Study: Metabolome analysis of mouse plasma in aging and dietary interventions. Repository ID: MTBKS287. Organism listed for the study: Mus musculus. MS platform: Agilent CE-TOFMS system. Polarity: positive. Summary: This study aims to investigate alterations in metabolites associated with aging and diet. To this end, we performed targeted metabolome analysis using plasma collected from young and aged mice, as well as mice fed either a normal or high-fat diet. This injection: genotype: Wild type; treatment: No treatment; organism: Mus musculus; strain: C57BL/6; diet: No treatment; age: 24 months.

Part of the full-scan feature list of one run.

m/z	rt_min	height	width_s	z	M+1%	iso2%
129.029	19.07	9.7e3	9	-	-	-
66.822	19.09	3.3e3	4	-	-	-
164.984	19.09	2.3e3	7	-	-	-
443.342	19.10	3.9e3	5	-	-	-
219.060	19.10	3.8e3	7	-	-	-
67.021	19.10	3.1e3	9	-	-	-
65.883	19.14	1.1e4	5	-	-	-
125.039	19.14	3.1e3	146	-	-	-
83.149	19.15	2.6e3	23	-	-	-
267.228	19.15	2.3e3	4	-	-	-
93.053	19.16	4.0e3	8	-	-	-
93.051	19.17	3.8e3	30	-	-	-
64.023	19.17	2.6e3	6	-	-	-
66.343	19.18	6.7e3	6	-	-	-
66.964	19.18	3.1e3	7	-	-	-
64.019	19.20	2.8e3	17	-	-	-
66.898	19.23	3.4e3	6	-	-	-
67.418	19.23	2.4e3	5	-	-	-
311.260	19.24	4.2e3	13	-	-	-
116.996	19.25	4.4e3	5	-	-	-
165.007	19.25	2.7e3	7	-	-	-
101.009	19.25	2.5e3	11	-	-	-
68.072	19.25	2.3e3	7	-	-	-
66.160	19.26	1.2e4	11	-	-	-
87.081	19.26	2.6e3	83	-	-	-
68.023	19.28	3.9e3	10	-	-	-
66.992	19.28	3.3e3	5	-	-	-
66.361	19.33	6.3e3	10	-	-	-
66.230	19.35	8.2e3	6	-	-	-
67.342	19.36	2.5e3	9	-	-	-
66.549	19.37	4.8e3	9	-	-	-
66.945	19.38	3.6e3	6	-	-	-
83.149	19.38	2.5e3	7	-	-	-
487.358	19.39	3.3e3	97	-	-	-
183.211	19.43	2.4e3	30	-	-	-
129.033	19.44	1.1e4	26	-	-	-
66.658	19.45	4.1e3	6	-	-	-
97.216	19.45	2.3e3	7	-	-	-
66.611	19.46	4.5e3	6	-	-	-
152.047	19.46	3.8e3	451	-	-	-
